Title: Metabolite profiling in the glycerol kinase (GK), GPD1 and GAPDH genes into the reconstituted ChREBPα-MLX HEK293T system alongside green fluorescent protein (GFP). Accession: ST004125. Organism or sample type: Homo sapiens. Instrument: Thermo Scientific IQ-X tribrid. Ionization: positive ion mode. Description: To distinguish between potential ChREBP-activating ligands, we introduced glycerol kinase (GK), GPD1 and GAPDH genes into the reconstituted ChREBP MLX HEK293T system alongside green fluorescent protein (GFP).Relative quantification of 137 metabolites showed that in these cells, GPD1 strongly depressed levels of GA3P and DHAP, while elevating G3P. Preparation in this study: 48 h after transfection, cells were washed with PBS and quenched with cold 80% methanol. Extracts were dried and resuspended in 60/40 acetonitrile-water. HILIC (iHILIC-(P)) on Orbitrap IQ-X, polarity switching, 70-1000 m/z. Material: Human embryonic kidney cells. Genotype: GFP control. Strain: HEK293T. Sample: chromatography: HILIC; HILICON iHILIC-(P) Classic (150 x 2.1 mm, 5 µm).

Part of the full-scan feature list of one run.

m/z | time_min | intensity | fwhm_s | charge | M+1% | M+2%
134.027 | 8.92 | 3.2e6 | 8 | 1 | 3 | 4
261.031 | 8.92 | 1.3e6 | 9 | 1 | 7 | 8
160.043 | 8.95 | 7.6e5 | 11 | 1 | 8 | 5
243.074 | 9.00 | 9.3e5 | 8 | 1 | 5 | -
584.090 | 9.05 | 1.2e6 | 8 | 1 | 18 | 5
405.010 | 9.08 | 3.5e6 | 8 | 1 | 10 | 3
422.037 | 9.08 | 7.2e5 | 8 | 1 | 11 | 3
176.038 | 9.34 | 3.5e6 | 8 | 1 | 6 | 4
274.015 | 9.34 | 1.5e6 | 8 | 1 | 7 | 3
405.010 | 9.34 | 1.2e6 | 8 | - | - | -
422.037 | 9.34 | 1.2e6 | 8 | 1 | 10 | -
243.074 | 9.36 | 1.0e6 | 9 | 1 | 6 | -
277.103 | 9.39 | 8.8e5 | 8 | 1 | 11 | -
123.040 | 9.42 | 8.0e5 | 6 | 1 | 4 | 16
571.000 | 9.44 | 2.9e6 | 9 | 1 | 28 | 17
508.004 | 9.46 | 1.7e7 | 9 | 1 | 12 | 3
529.973 | 9.46 | 1.2e7 | 9 | 1 | 27 | 16
104.107 | 9.51 | 5.0e7 | 12 | 1 | 0 | -
105.110 | 9.51 | 3.2e6 | 14 | 1 | 2 | -
136.062 | 9.54 | 2.0e6 | 25 | 1 | 6 | -
305.098 | 9.56 | 7.0e6 | 8 | 1 | 11 | 2
148.061 | 9.56 | 4.3e6 | 8 | 1 | 5 | -
343.054 | 9.56 | 1.8e6 | 6 | 1 | 11 | 6
104.107 | 9.59 | 2.6e7 | 6 | - | - | -
238.038 | 9.59 | 1.3e6 | 9 | 1 | 8 | 5
212.095 | 9.64 | 5.2e6 | 70 | 1 | 7 | 1
116.071 | 9.67 | 3.0e6 | 6 | - | - | -
132.077 | 9.67 | 1.6e6 | 20 | - | - | -
404.026 | 9.69 | 7.5e5 | 8 | 1 | 10 | -
104.107 | 9.72 | 3.6e6 | 6 | - | - | -
228.100 | 9.75 | 1.3e7 | 92 | 1 | 7 | -
277.103 | 9.77 | 1.5e6 | 8 | 1 | 10 | -
263.088 | 9.85 | 3.6e6 | 8 | 1 | 9 | 2
249.072 | 9.85 | 2.4e6 | 8 | 1 | 8 | -
245.077 | 9.85 | 1.5e6 | 8 | 1 | 9 | -
618.075 | 9.85 | 7.8e5 | 9 | - | - | -
617.950 | 9.85 | 7.4e5 | 11 | - | - | -
242.642 | 9.88 | 1.2e7 | 9 | 2 | 27 | -
613.160 | 9.88 | 7.9e6 | 8 | 1 | 25 | 11
484.277 | 9.88 | 1.1e6 | 9 | 1 | 24 | 4
706.084 | 9.88 | 7.1e5 | 9 | - | - | -
265.112 | 9.93 | 8.0e6 | 17 | 1 | 12 | 4
122.071 | 9.93 | 1.2e6 | 17 | 1 | 6 | -
256.031 | 10.00 | 2.3e6 | 8 | 1 | 15 | 13
104.071 | 10.00 | 1.2e6 | 26 | 1 | 4 | -
171.113 | 10.00 | 1.0e6 | 129 | 1 | 8 | -
230.991 | 10.00 | 1.0e6 | 8 | 1 | 7 | 6
484.977 | 10.16 | 2.9e6 | 9 | 1 | 11 | 4
502.003 | 10.16 | 1.5e6 | 9 | 1 | 11 | 4
444.032 | 10.16 | 1.4e6 | 9 | 1 | 10 | 3
506.946 | 10.16 | 1.3e6 | 9 | 1 | 22 | 15
104.107 | 10.26 | 5.4e6 | 13 | 1 | 6 | -
205.155 | 10.26 | 1.1e6 | 11 | 1 | 9 | -
260.197 | 10.29 | 1.9e6 | 8 | 1 | 12 | -
123.055 | 10.32 | 9.4e5 | 234 | - | - | -
118.086 | 10.34 | 1.5e6 | 227 | 1 | 5 | -
322.994 | 10.45 | 1.1e6 | 8 | 1 | 8 | 2
483.993 | 10.47 | 1.8e6 | 8 | 1 | 11 | 4
505.962 | 10.47 | 7.2e5 | 8 | 1 | 22 | 14
250.038 | 10.50 | 8.1e6 | 9 | 1 | 8 | 4
341.004 | 10.50 | 8.6e5 | 9 | 1 | 6 | 2
132.077 | 10.63 | 3.3e6 | 8 | 1 | 5 | -
175.144 | 10.68 | 1.8e6 | 11 | 1 | 8 | -
206.152 | 10.81 | 6.5e6 | 11 | 2 | 23 | -
523.999 | 10.95 | 2.2e6 | 9 | 1 | 11 | 3
203.150 | 11.05 | 1.7e7 | 13 | 1 | 9 | -
189.160 | 11.40 | 9.8e6 | 11 | 1 | 10 | -
298.188 | 11.45 | 1.4e6 | 16 | 1 | 13 | -
116.071 | 11.50 | 3.2e6 | 9 | - | - | -
133.097 | 11.53 | 4.3e6 | 12 | 1 | 5 | -
115.087 | 11.53 | 8.8e5 | 19 | 1 | 5 | -
116.071 | 11.55 | 4.0e6 | 17 | - | - | -
322.077 | 11.63 | 1.6e7 | 9 | 1 | 13 | 2
360.033 | 11.63 | 6.4e6 | 9 | 1 | 13 | 6
369.250 | 11.63 | 5.4e6 | 12 | 1 | 19 | 2
185.129 | 11.63 | 2.0e6 | 14 | 2 | 19 | -
344.059 | 11.63 | 1.9e6 | 9 | 1 | 12 | 2
304.067 | 11.63 | 1.7e6 | 9 | 1 | 12 | 4
228.100 | 11.66 | 1.0e7 | 12 | 1 | 7 | 1
357.250 | 11.68 | 2.1e6 | 12 | 1 | 19 | 2
179.129 | 11.71 | 9.2e5 | 12 | 2 | 19 | -
189.135 | 11.92 | 1.3e6 | 14 | 1 | 7 | -
161.129 | 11.95 | 3.5e6 | 14 | 1 | 7 | -
243.158 | 11.97 | 3.4e6 | 11 | 2 | 24 | -
132.077 | 12.35 | 7.2e5 | 8 | - | - | -
257.933 | 12.38 | 1.3e6 | 10 | - | - | -
246.182 | 12.43 | 6.3e6 | 13 | 1 | 12 | 1
84.081 | 12.43 | 1.0e6 | 6 | - | - | -
84.081 | 12.56 | 4.5e6 | 6 | 1 | 6 | -
147.113 | 12.61 | 3.0e7 | 16 | 1 | 7 | -
130.086 | 12.61 | 1.2e7 | 13 | 1 | 6 | -
84.081 | 12.61 | 5.3e6 | 9 | 1 | 5 | -
102.091 | 12.61 | 1.0e6 | 16 | 1 | 6 | -
128.071 | 12.61 | 8.8e5 | 16 | 1 | 6 | 9
228.100 | 12.64 | 9.5e6 | 25 | 1 | 8 | 1
212.095 | 12.64 | 4.9e6 | 22 | 1 | 7 | 4
358.201 | 12.64 | 7.8e5 | 16 | 1 | 14 | 4
273.654 | 12.66 | 7.5e5 | 11 | 2 | 27 | -
84.081 | 12.77 | 1.8e6 | 8 | - | - | -
175.119 | 12.98 | 1.8e7 | 17 | 1 | 7 | -
130.098 | 12.98 | 1.8e6 | 14 | 1 | 5 | -
127.098 | 12.98 | 9.3e5 | 14 | 1 | 5 | -
189.135 | 13.27 | 1.8e6 | 13 | 1 | 7 | -
114.066 | 13.30 | 1.6e6 | 6 | - | - | -
118.087 | 13.30 | 1.3e6 | 6 | - | - | -
114.066 | 13.76 | 1.5e6 | 8 | - | - | -
218.187 | 14.00 | 1.1e6 | 44 | 1 | 11 | -
234.918 | 14.93 | 1.6e7 | 17 | 1 | 2 | 1
168.946 | 14.93 | 1.5e7 | 20 | 1 | 1 | 1
274.911 | 14.93 | 1.3e7 | 17 | 1 | 2 | 1
340.883 | 14.93 | 7.3e6 | 15 | 1 | 3 | 2
446.847 | 14.93 | 3.3e6 | 15 | 1 | 5 | 2
208.939 | 14.93 | 2.4e6 | 18 | 1 | 1 | 1
318.901 | 14.93 | 2.2e6 | 17 | 1 | 3 | 2
486.840 | 14.93 | 1.9e6 | 15 | 1 | 5 | 3
552.812 | 14.93 | 1.8e6 | 14 | 1 | 6 | 3
636.794 | 14.93 | 7.4e5 | 14 | 1 | 9 | 4
314.903 | 14.93 | 7.3e5 | 17 | 1 | 3 | -
658.776 | 14.93 | 7.0e5 | 14 | 1 | 7 | 4
128.954 | 14.96 | 3.1e7 | 21 | 1 | 1 | 1
380.876 | 14.96 | 4.4e6 | 15 | 1 | 3 | 2
424.865 | 14.96 | 1.1e6 | 15 | 1 | 5 | 3
296.919 | 14.96 | 9.8e5 | 17 | 1 | 4 | 3
402.884 | 14.96 | 9.5e5 | 15 | 1 | 5 | 3
462.821 | 15.03 | 1.3e6 | 10 | 1 | 5 | 7
502.814 | 15.03 | 8.4e5 | 10 | 1 | 5 | 8
568.786 | 15.03 | 7.8e5 | 10 | 1 | 7 | 8
356.857 | 15.06 | 2.7e6 | 10 | 1 | 3 | 6
396.850 | 15.06 | 2.0e6 | 12 | 1 | 4 | 7
290.885 | 15.08 | 5.2e6 | 12 | 1 | 2 | 6
78.956 | 15.08 | 2.3e6 | 10 | - | - | -
334.875 | 15.08 | 8.4e5 | 12 | 1 | 4 | 7
184.920 | 15.11 | 6.4e6 | 12 | 1 | 1 | 7
250.892 | 15.11 | 6.3e6 | 12 | 1 | 2 | 7
412.823 | 15.11 | 1.2e6 | 9 | 1 | 4 | 14
478.795 | 15.11 | 8.9e5 | 10 | 1 | 5 | 14
224.913 | 15.11 | 8.5e5 | 12 | - | - | -
144.928 | 15.13 | 1.8e7 | 13 | 1 | 1 | 8
306.859 | 15.13 | 3.3e6 | 9 | 1 | 2 | 13
94.930 | 15.13 | 3.2e6 | 6 | - | - | -
372.831 | 15.13 | 1.7e6 | 10 | 1 | 3 | 13
266.866 | 15.16 | 5.1e6 | 9 | 1 | 2 | 13
78.956 | 15.16 | 3.1e6 | 11 | - | - | -
388.805 | 15.16 | 1.1e6 | 9 | 1 | 3 | 23
428.797 | 15.16 | 8.3e5 | 7 | - | - | -
200.894 | 15.18 | 5.0e6 | 11 | 1 | 1 | 14
322.833 | 15.18 | 2.4e6 | 9 | 1 | 2 | 20
404.779 | 15.18 | 7.2e5 | 8 | 1 | 3 | 30
160.902 | 15.21 | 1.4e7 | 12 | 1 | 1 | 16
282.840 | 15.21 | 4.0e6 | 9 | 1 | 2 | 19
338.807 | 15.21 | 1.3e6 | 9 | 1 | 2 | 29
94.930 | 15.23 | 6.8e6 | 14 | - | - | -
216.868 | 15.23 | 3.1e6 | 11 | - | - | -
298.814 | 15.23 | 2.6e6 | 11 | 1 | 2 | 26
96.928 | 15.23 | 1.2e6 | 14 | - | - | -
176.876 | 15.26 | 9.2e6 | 12 | 1 | 1 | 23
232.842 | 15.26 | 1.0e6 | 11 | - | - | -
314.788 | 15.26 | 8.7e5 | 11 | 1 | 2 | 35
354.781 | 15.26 | 7.1e5 | 9 | - | - | -
116.071 | 15.77 | 7.6e5 | 164 | 1 | 6 | -
114.066 | 15.85 | 1.4e6 | 169 | - | - | -
74.097 | 16.59 | 7.7e5 | 24 | - | - | -
74.097 | 16.72 | 7.7e5 | 13 | - | - | -
74.097 | 17.05 | 7.7e5 | 8 | - | - | -
74.097 | 17.10 | 7.9e5 | 10 | 1 | 5 | -
74.097 | 17.32 | 7.8e5 | 8 | - | - | -
74.097 | 17.40 | 8.4e5 | 16 | - | - | -
118.086 | 17.43 | 1.2e6 | 161 | - | - | -
74.097 | 17.57 | 8.1e5 | 15 | - | - | -
74.097 | 17.67 | 7.9e5 | 7 | - | - | -
